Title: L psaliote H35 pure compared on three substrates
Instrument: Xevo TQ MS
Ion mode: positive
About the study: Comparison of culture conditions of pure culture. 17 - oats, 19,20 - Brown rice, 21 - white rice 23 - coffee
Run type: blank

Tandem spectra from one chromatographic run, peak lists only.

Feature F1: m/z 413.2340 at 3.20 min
370.9888 (999) / 170.0008 (929) / 335.1988 (590) / 333.0120 (581) /
145.0682 (562) / 261.9760 (511) / 241.1987 (492) / 276.9326 (488) /
313.8911 (469) / 151.1120 (455)

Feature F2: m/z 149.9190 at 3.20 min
95.0530 (999) / 140.9795 (886) / 131.0499 (739) / 121.1057 (705) /
126.9595 (625) / 94.0451 (602) / 115.9601 (571) / 133.9782 (523) /
123.0473 (477) / 88.0722 (466)

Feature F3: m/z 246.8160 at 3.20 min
202.0535 (999) / 175.9943 (916) / 134.9740 (746) / 188.9098 (709) /
167.8616 (676) / 190.9319 (589) / 188.0255 (528) / 207.1134 (498) /
159.0259 (493) / 175.0210 (473)

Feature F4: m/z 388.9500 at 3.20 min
309.1548 (999) / 307.1292 (464) / 348.1224 (348) / 263.0322 (340) /
220.9467 (317) / 289.7203 (305) / 307.0711 (305) / 351.1461 (299) /
350.2059 (279) / 307.1810 (274)

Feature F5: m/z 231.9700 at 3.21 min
195.0873 (999) / 172.0436 (190) / 193.9216 (126) / 173.0837 (121) /
193.9316 (103) / 179.1075 (100) / 194.0690 (100) / 138.0691 (97) /
175.1526 (91) / 217.0959 (82)

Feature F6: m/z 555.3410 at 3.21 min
89.0601 (999) / 455.0736 (868) / 373.7985 (777) / 471.1378 (771) /
375.0955 (765) / 133.0896 (746) / 511.3734 (728) / 304.3317 (715) /
177.1197 (714) / 379.3197 (703)

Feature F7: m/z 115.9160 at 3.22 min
58.0647 (999) / 91.0561 (512) / 89.0399 (392) / 61.0095 (166)

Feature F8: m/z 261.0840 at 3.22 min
133.0009 (999) / 168.0274 (870) / 151.9249 (714) / 177.0379 (713) /
207.0460 (635) / 207.0345 (630) / 178.9140 (628) / 151.9150 (627) /
111.1107 (606) / 186.0374 (589)

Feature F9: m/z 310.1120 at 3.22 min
229.8591 (999) / 213.8661 (647) / 270.2815 (610) / 230.8682 (587) /
247.9734 (553) / 184.8632 (491) / 269.0191 (490) / 225.8625 (428) /
232.0212 (416) / 223.8737 (406)

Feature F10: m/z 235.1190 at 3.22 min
195.0867 (999) / 113.9394 (110) / 196.0930 (96) / 138.0636 (87) /
195.9249 (86) / 197.9269 (63) / 195.9366 (47) / 196.9383 (45) /
196.0788 (41) / 195.9145 (40)

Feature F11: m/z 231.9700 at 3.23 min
195.0912 (999) / 179.1023 (175) / 218.1076 (106) / 181.0529 (79) /
109.9461 (70) / 148.9060 (57) / 217.1281 (55) / 151.0093 (51) /
96.9631 (50) / 138.0630 (50)

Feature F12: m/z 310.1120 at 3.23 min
184.8627 (999) / 213.8685 (871) / 184.9265 (764) / 230.8824 (751) /
230.8651 (673) / 227.0392 (556) / 271.1056 (548) / 253.1279 (516) /
269.0851 (516) / 235.1414 (476)

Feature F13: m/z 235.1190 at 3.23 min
195.0879 (999) / 195.9286 (166) / 196.0872 (127) / 138.0665 (95) /
154.9744 (58) / 113.9425 (55) / 197.9321 (47) / 195.9118 (45) /
195.9444 (32)

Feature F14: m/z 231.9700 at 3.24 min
195.0889 (999) / 179.1107 (147) / 193.1448 (135) / 175.9203 (100) /
190.0160 (98) / 189.0405 (95) / 149.0692 (89) / 194.9487 (72) /
170.0859 (67) / 110.9450 (66)

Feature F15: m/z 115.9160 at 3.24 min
58.0637 (999) / 90.0396 (872) / 77.0351 (549) / 104.0682 (524)

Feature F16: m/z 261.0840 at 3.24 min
219.0579 (999) / 223.9081 (725) / 186.0417 (722) / 177.0315 (692) /
178.9614 (663) / 220.1522 (537) / 133.0026 (477) / 221.0199 (412) /
177.9837 (396) / 219.9958 (385)

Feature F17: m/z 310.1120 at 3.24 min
270.2801 (999) / 213.8613 (916) / 231.0020 (607) / 236.0764 (545) /
250.9030 (531) / 257.1045 (519) / 198.9014 (454) / 251.9050 (454) /
246.9899 (446) / 202.8738 (439)

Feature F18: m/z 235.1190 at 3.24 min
195.0882 (999) / 195.9297 (222) / 138.0656 (114) / 196.0914 (101) /
113.9405 (61) / 155.9739 (59) / 197.9260 (55) / 195.9069 (40) /
151.9186 (34)

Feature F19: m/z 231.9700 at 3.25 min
195.0877 (999) / 112.0010 (115) / 217.0921 (93) / 148.9177 (89) /
123.0793 (81) / 138.0635 (71) / 194.9484 (69) / 138.0714 (66) /
174.1297 (63) / 108.9430 (62)

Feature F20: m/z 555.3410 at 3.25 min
455.0877 (999) / 279.0977 (531) / 401.2591 (500) / 307.1777 (453) /
455.0718 (422) / 472.1234 (412) / 476.2050 (412) / 528.0651 (410) /
379.3432 (402) / 203.9860 (398)

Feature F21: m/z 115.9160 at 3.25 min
89.0342 (999) / 58.0616 (394) / 77.0390 (293)

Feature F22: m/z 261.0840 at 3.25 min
133.0025 (999) / 186.0359 (974) / 151.9245 (942) / 219.0682 (864) /
207.0269 (621) / 178.9928 (594) / 136.9328 (585) / 200.9295 (576) /
183.0062 (447) / 137.9669 (438)

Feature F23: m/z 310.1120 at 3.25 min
229.8661 (999) / 230.8726 (947) / 139.0085 (842) / 119.0390 (829) /
272.0246 (750) / 230.8893 (712) / 227.0368 (672) / 228.9355 (661) /
137.9635 (638) / 270.2797 (638)

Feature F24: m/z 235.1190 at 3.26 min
195.0884 (999) / 195.9289 (176) / 138.0642 (103) / 197.9277 (81) /
196.0826 (78) / 113.9401 (73) / 196.0945 (40) / 194.9550 (36) /
154.9644 (35) / 138.0721 (33)

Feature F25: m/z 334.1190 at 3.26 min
234.9177 (999) / 276.9684 (981) / 278.9479 (897) / 250.9444 (647) /
235.9413 (497) / 235.9173 (409) / 217.8588 (400) / 252.9468 (332) /
251.0672 (304) / 252.9260 (286)

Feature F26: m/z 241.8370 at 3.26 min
177.0324 (999) / 183.9308 (958) / 142.9099 (779) / 159.0250 (771) /
168.0308 (749) / 147.1186 (639) / 123.9870 (352) / 199.9271 (321) /
154.0755 (305) / 160.9172 (298)

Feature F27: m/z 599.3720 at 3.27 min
406.9870 (999) / 570.0348 (624) / 218.0325 (511) / 394.0304 (462) /
121.1073 (433) / 210.9046 (409) / 444.9890 (409) / 243.1189 (358) /
453.0904 (348) / 519.3083 (348)

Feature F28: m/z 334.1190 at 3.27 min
276.9655 (999) / 234.9172 (982) / 250.9486 (486) / 172.8609 (307) /
235.9368 (247) / 278.9458 (245) / 253.0883 (233) / 251.0703 (196) /
252.9431 (191) / 253.9489 (145)

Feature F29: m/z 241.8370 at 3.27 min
183.9369 (999) / 142.9100 (681) / 159.0235 (539) / 186.0387 (391) /
177.0396 (386) / 159.9742 (359) / 201.9348 (352) / 162.9886 (348) /
158.1528 (332) / 223.1494 (249)

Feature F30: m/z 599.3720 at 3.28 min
377.3205 (999) / 465.9633 (973) / 145.0475 (916) / 520.6282 (775) /
337.8105 (762) / 510.9325 (717) / 128.0592 (679) / 529.1541 (634) /
568.0936 (576) / 331.1872 (571)

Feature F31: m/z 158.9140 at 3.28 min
144.0854 (999) / 141.0089 (988) / 118.0294 (866) / 139.0512 (821) /
122.0345 (766) / 115.9828 (566) / 93.0567 (533) / 133.1065 (520) /
115.9622 (477) / 117.0319 (466)

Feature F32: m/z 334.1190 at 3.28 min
276.9678 (999) / 234.9211 (329) / 275.9582 (318) / 277.9722 (298) /
217.8618 (265) / 235.9289 (210) / 250.9479 (203) / 278.9479 (197) /
294.9732 (174) / 235.9484 (172)

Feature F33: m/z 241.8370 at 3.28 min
177.0340 (999) / 168.0279 (907) / 183.9320 (817) / 199.9270 (646) /
159.0247 (436) / 160.9191 (408) / 203.9975 (401) / 215.0665 (383) /
111.9093 (340) / 201.9665 (330)

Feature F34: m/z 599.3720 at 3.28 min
473.3193 (999) / 263.2433 (982) / 432.7079 (810) / 269.1915 (452) /
441.4276 (419) / 452.9211 (415) / 469.1439 (405) / 553.8577 (400) /
383.0616 (382) / 455.9363 (367)

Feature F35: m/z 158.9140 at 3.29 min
118.0320 (999) / 126.0466 (882) / 80.9489 (691) / 117.0759 (666) /
117.9600 (614) / 131.0853 (452) / 79.9550 (419) / 93.0191 (406) /
120.9852 (366) / 145.0782 (349)

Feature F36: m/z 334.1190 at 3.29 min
276.9640 (999) / 253.0896 (229) / 294.9848 (167) / 172.8628 (152) /
295.0646 (149) / 252.8237 (137) / 217.8571 (135) / 211.0397 (126) /
155.8556 (119) / 235.9353 (117)

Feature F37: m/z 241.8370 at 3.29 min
183.9344 (999) / 168.0259 (329) / 203.0678 (308) / 159.0204 (293) /
177.0345 (275) / 158.9680 (273) / 200.2024 (273) / 199.9244 (257) /
199.0330 (214) / 125.0964 (208)

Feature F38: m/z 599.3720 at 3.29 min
414.4852 (999) / 381.8982 (698) / 398.4405 (681) / 438.2507 (676) /
165.1585 (671) / 581.0449 (613) / 263.2418 (582) / 558.1473 (579) /
495.1409 (556) / 442.7570 (528)

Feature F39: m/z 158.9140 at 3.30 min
118.0363 (999) / 119.9529 (967) / 117.0466 (787) / 138.0316 (775) /
121.9714 (416) / 117.0594 (404) / 144.0949 (404) / 71.9536 (326) /
157.0220 (326) / 117.9547 (278)

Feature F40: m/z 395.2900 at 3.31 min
269.1835 (999) / 312.8077 (835) / 354.0559 (808) / 314.8005 (672) /
377.3068 (487) / 232.9008 (472) / 95.0837 (435) / 274.8148 (379) /
338.2861 (372) / 254.8754 (335)

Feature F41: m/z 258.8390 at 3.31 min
220.1510 (999) / 133.0019 (954) / 175.9789 (571) / 219.9413 (523) /
221.1719 (518) / 219.0503 (514) / 159.0225 (500) / 219.9862 (452) /
190.9355 (419) / 219.1344 (416)

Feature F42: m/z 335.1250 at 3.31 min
276.9665 (999) / 235.9368 (503) / 277.9771 (486) / 253.0863 (462) /
276.9550 (410) / 217.8601 (347) / 172.8602 (332) / 255.0635 (228) /
255.8354 (225) / 253.9521 (216)

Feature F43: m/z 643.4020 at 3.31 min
248.0929 (999) / 328.0289 (829) / 533.1541 (470) / 543.6142 (412) /
438.1641 (379) / 545.3873 (367) / 479.3751 (363) / 414.9210 (355) /
448.8277 (347) / 501.8544 (347)

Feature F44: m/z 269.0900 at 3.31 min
228.2340 (999) / 179.0709 (345) / 137.9623 (228) / 225.8635 (187) /
229.0950 (176) / 213.8943 (169) / 230.8996 (165) / 176.9844 (163) /
253.1857 (161) / 229.8597 (158)

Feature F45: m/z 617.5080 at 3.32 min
415.8603 (999) / 599.4991 (943) / 456.8503 (851) / 516.1955 (820) /
388.9380 (721) / 601.5304 (702) / 588.1780 (678) / 277.2160 (666) /
461.7059 (660) / 487.1913 (660)

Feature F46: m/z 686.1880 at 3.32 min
356.0673 (999) / 355.0694 (857) / 429.0928 (501) / 281.0449 (363) /
639.3026 (360) / 394.9701 (320) / 207.0325 (309) / 267.0017 (293) /
341.0258 (292) / 430.0901 (284)

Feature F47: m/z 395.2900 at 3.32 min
269.1906 (999) / 312.8090 (406) / 254.0977 (388) / 356.1450 (376) /
268.1833 (371) / 256.0222 (314) / 354.9982 (302) / 135.0741 (286) /
317.9894 (286) / 234.0219 (275)

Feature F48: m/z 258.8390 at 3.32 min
219.0546 (999) / 133.0004 (942) / 178.9660 (373) / 132.9414 (358) /
176.9302 (321) / 137.9655 (244) / 177.9356 (191) / 159.0223 (188) /
177.0332 (172) / 134.0079 (153)

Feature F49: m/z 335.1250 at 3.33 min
276.9644 (999) / 236.9407 (269) / 253.8395 (171) / 172.8619 (170) /
235.9450 (170) / 275.9643 (163) / 217.8540 (152) / 294.2242 (144) /
252.0773 (143) / 277.9728 (138)

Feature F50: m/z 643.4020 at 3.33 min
417.0057 (999) / 382.2457 (738) / 248.0938 (732) / 479.3188 (638) /
439.4884 (628) / 537.9997 (575) / 390.9490 (534) / 522.2250 (518) /
584.0324 (513) / 503.6924 (497)

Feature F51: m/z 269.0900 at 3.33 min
228.2324 (999) / 225.8729 (458) / 229.0895 (340) / 184.8651 (310) /
182.8725 (280) / 185.9982 (272) / 172.8578 (219) / 181.9086 (207) /
229.1084 (192) / 155.9862 (191)

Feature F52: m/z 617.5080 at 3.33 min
617.5109 (999) / 577.4232 (129) / 498.7475 (128) / 472.3832 (112) /
560.5347 (104) / 517.8704 (93) / 469.2955 (92) / 516.9473 (90) /
518.0294 (84) / 282.0589 (82)

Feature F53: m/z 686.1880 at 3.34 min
355.0676 (999) / 281.0491 (425) / 223.0651 (252) / 207.0308 (250) /
266.9948 (248) / 486.3125 (199) / 597.9790 (199) / 357.0610 (190) /
343.0167 (158) / 221.0889 (140)

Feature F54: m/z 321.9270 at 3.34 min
285.1004 (999) / 241.8851 (769) / 201.8642 (755) / 243.8833 (702) /
281.0512 (576) / 284.1014 (558) / 213.8888 (527) / 199.8771 (517) /
266.9920 (446) / 280.0922 (260)

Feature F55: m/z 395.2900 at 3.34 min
269.1872 (999) / 251.1818 (649) / 171.0025 (394) / 354.1373 (389) /
254.8672 (365) / 211.1524 (357) / 268.1803 (350) / 254.1652 (336) /
313.1151 (306) / 200.1203 (290)

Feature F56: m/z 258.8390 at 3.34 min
219.0570 (999) / 217.9592 (448) / 137.9690 (404) / 176.9295 (356) /
177.0303 (346) / 179.0151 (291) / 132.9922 (259) / 117.9796 (244) /
220.1560 (240) / 178.9110 (237)

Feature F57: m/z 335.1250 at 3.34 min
276.9674 (999) / 253.0803 (629) / 217.8609 (507) / 235.9404 (364) /
172.8607 (356) / 294.9708 (322) / 275.9545 (318) / 166.0064 (240) /
226.8764 (227) / 254.0210 (221)

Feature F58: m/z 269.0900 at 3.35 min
228.2332 (999) / 212.8851 (798) / 225.8611 (462) / 244.1228 (400) /
189.1144 (396) / 188.9386 (353) / 227.0767 (283) / 230.8893 (252) /
107.0867 (250) / 184.8585 (249)

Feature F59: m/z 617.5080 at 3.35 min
576.4246 (999) / 611.8689 (954) / 570.6525 (906) / 433.0296 (826) /
194.0806 (802) / 599.5139 (802) / 333.6957 (754) / 589.0873 (746) /
215.1736 (737) / 85.0623 (730)

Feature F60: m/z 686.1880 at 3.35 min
355.0717 (999) / 281.0541 (737) / 562.6091 (238) / 295.0652 (214) /
553.6197 (174) / 407.4396 (173) / 400.9967 (159) / 469.9380 (152) /
536.4595 (152) / 282.0409 (148)
